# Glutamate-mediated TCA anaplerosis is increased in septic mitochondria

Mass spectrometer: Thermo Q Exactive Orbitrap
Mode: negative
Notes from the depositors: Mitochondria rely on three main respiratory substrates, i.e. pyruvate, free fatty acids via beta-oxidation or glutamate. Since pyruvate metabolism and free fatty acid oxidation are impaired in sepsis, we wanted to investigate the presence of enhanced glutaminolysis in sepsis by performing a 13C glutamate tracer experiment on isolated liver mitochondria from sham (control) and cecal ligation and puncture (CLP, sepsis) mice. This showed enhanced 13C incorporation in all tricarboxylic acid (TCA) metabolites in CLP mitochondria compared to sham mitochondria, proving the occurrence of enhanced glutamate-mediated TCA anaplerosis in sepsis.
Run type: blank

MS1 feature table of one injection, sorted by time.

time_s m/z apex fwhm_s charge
1797 612.533 1.5e5 32 -
1797 417.324 3.9e5 26 -
1797 373.046 1.8e5 5 -
1798 802.713 7.9e5 25 1
1798 232.171 2.7e5 6 -
1798 428.209 2.3e5 6 -
1799 254.250 3.1e6 24 1
1799 469.403 3.1e6 16 1
1799 409.381 5.0e5 16 1
1799 376.262 3.5e5 29 -
1799 371.329 3.4e5 22 -
1799 457.419 3.4e5 18 -
1799 915.794 2.3e5 24 1
1799 86.061 1.7e5 28 -
1799 397.381 1.3e6 21 1
1799 457.386 3.2e5 12 -
1799 156.140 1.9e5 9 -
1799 434.337 1.9e5 22 -
1799 409.287 1.7e5 22 -
1799 335.260 1.5e5 20 -
1800 199.171 2.2e6 6 1
1800 801.710 1.4e6 25 -
1800 815.725 6.4e5 23 1
1800 379.371 5.6e5 22 -
1800 457.417 2.6e5 19 1
1800 867.821 2.5e5 15 -
1800 447.324 1.6e5 6 -
1800 323.170 9.7e5 18 1
1800 311.158 9.0e5 7 -
1800 311.156 3.6e5 8 -
1800 257.241 3.2e5 13 -
1800 393.350 2.1e5 7 -
1800 447.355 1.8e5 13 -
1800 446.361 1.8e5 16 -
1800 460.377 1.7e5 24 -
1800 384.277 1.7e5 14 -
1800 323.118 1.6e5 13 -
1801 275.170 1.9e5 6 -
1801 654.625 2.5e5 24 -
1801 314.177 1.8e5 9 -
1801 380.374 1.7e5 20 -
1802 385.308 2.6e5 7 -
1802 213.075 1.6e5 15 -
1803 709.556 1.2e6 8 1
1803 183.012 8.5e5 10 -
1803 778.612 6.1e5 9 1
1803 502.416 4.9e5 28 -
1803 822.637 4.0e5 8 1
1803 325.287 2.4e5 6 -
1803 437.109 1.5e5 13 -
1803 285.208 1.5e5 24 -
1803 277.185 4.0e5 5 -
1803 77.794 3.4e5 9 -
1803 836.653 2.2e5 9 1
1803 403.250 1.9e5 3 -
1803 623.346 1.8e5 6 -
1803 850.668 1.8e5 10 1
1803 721.555 1.7e5 6 -
1804 393.173 1.2e6 9 1
1804 643.444 5.2e5 8 1
1804 580.364 3.3e5 118 1
1804 504.413 1.8e5 21 -
1804 203.129 9.5e5 7 1
1804 347.245 5.2e5 6 1
1804 552.446 1.8e5 18 -
1804 503.419 1.6e5 28 -
1805 125.097 3.0e6 7 1
1805 399.361 1.5e5 8 -
1805 529.435 2.4e5 16 -
1805 198.150 1.7e5 7 -
1807 792.628 9.2e5 12 1
1807 551.442 4.6e5 21 -
1807 857.515 1.8e5 73 -
1807 546.442 1.6e5 52 -
1807 471.446 6.0e5 23 -
1807 587.477 1.6e5 21 -
1808 416.359 5.7e5 7 -
1808 582.379 2.2e5 231 -
1808 573.461 1.8e5 51 -
1808 427.392 6.2e5 9 1
1808 391.310 3.1e5 8 -
1808 353.282 1.9e5 21 -
1809 393.295 2.7e5 16 -
1809 123.012 2.0e5 61 -
1809 403.266 1.6e5 14 -
1810 486.437 3.2e5 30 -
1810 571.490 1.7e5 57 -
1810 223.029 1.5e5 44 -
1810 397.228 2.7e6 5 1
1810 283.229 4.7e5 7 1
1810 371.293 3.7e5 7 -
1810 362.246 2.9e5 63 -
1810 538.461 1.5e5 26 -
1810 255.197 1.5e5 10 -
1811 269.207 1.6e6 6 1
1811 431.343 9.3e5 13 1
1811 369.277 7.1e5 6 1
1811 495.455 3.4e5 18 -
1811 257.241 3.1e5 30 -
1811 173.938 2.3e5 25 -
1811 489.392 1.9e5 30 -
1811 458.361 1.7e5 12 -
1811 505.435 1.7e5 14 -
1811 443.318 1.6e5 24 -
1811 483.382 1.5e5 3 -
1811 184.135 1.7e5 7 -
1812 402.278 2.7e5 6 -
1812 478.440 1.6e5 61 -
1812 485.434 1.1e6 28 -
1812 512.445 2.5e5 16 -
1812 425.340 2.0e5 31 -
1814 433.340 1.9e5 16 -
1814 196.171 1.8e5 14 -
1814 322.276 1.6e5 3 -
1814 455.387 3.1e6 14 1
1814 313.239 9.6e5 6 1
1814 928.843 8.7e5 16 1
1814 570.487 4.1e5 64 -
1814 250.182 3.7e5 6 -
1814 410.329 2.8e5 20 -
1815 332.272 6.5e5 73 -
1815 510.466 3.0e5 18 -
1815 278.250 2.0e5 20 -
1815 528.476 3.1e6 14 1
1815 441.254 9.1e5 5 1
1815 524.482 2.1e5 15 -
1815 452.424 1.9e5 19 -
1816 408.397 4.7e5 13 1
1816 681.590 4.0e5 14 -
1816 584.502 3.3e5 28 1
1816 465.335 2.0e5 6 -
1817 429.371 1.7e5 7 -
1817 468.455 1.5e5 16 -
1818 337.287 6.2e5 6 -
1818 302.222 5.6e5 22 -
1818 504.432 4.9e5 16 -
1818 527.445 3.0e5 18 -
1818 481.403 1.8e5 9 -
1818 415.355 2.2e6 7 1
1818 98.061 1.8e5 23 -
1818 394.290 1.5e5 51 -
1819 389.078 3.1e5 10 -
1819 421.228 7.4e5 6 1
1819 682.594 1.9e5 12 -
1819 471.382 1.8e5 22 -
1819 263.166 1.6e5 5 -
1820 271.229 1.0e6 7 1
1820 485.281 4.3e5 6 -
1820 341.129 3.2e5 7 -
1820 281.107 2.8e5 8 -
1820 402.324 3.3e5 11 1
1820 356.282 1.8e5 5 -
1820 318.245 1.5e5 14 -
1821 788.698 8.9e5 15 1
1821 493.403 2.7e5 5 -
1821 486.393 2.5e5 16 -
1821 461.099 1.6e5 19 -
1821 212.980 1.6e5 6 -
1822 413.376 2.6e6 20 1
1822 301.218 2.5e6 22 -
1822 257.213 7.0e5 11 -
1822 338.271 3.6e5 7 -
1822 315.255 3.1e5 19 -
1822 457.377 3.0e5 5 -
1822 393.295 2.9e5 28 -
1822 397.356 2.5e5 6 -
1822 902.781 2.4e5 14 -
1822 246.151 2.3e5 7 -
1822 359.256 1.9e5 5 -
1822 582.523 1.7e5 12 -
1822 745.648 1.5e5 5 -
1822 269.213 2.7e6 6 -
1822 531.476 5.3e5 16 -
1822 428.351 1.9e5 9 -
1822 263.214 1.8e5 6 -
1822 538.430 1.6e5 16 -
1822 540.497 1.5e5 6 -
1823 529.307 2.5e5 5 -
1824 270.217 4.6e5 6 -
1824 496.414 3.2e5 7 -
1824 373.046 3.0e5 5 -
1824 312.219 2.6e5 7 -
1824 911.846 1.8e5 12 -
1824 736.693 3.4e5 26 -
1824 854.809 1.6e5 21 -
1825 295.229 1.5e6 14 -
1825 281.240 9.8e5 7 1
1825 430.367 5.6e5 7 1
1825 537.427 5.4e5 16 -
1825 370.345 4.9e5 9 -
1825 901.778 3.3e5 16 -
1825 432.371 2.8e5 22 -
1825 429.335 2.6e5 7 -
1825 859.732 1.5e5 10 -
1826 787.695 1.5e6 19 -
1826 774.638 6.1e5 6 1
1826 339.328 4.4e5 61 -
1826 436.285 4.1e5 51 -
1826 425.376 3.9e5 9 -
1826 883.530 3.5e5 47 1
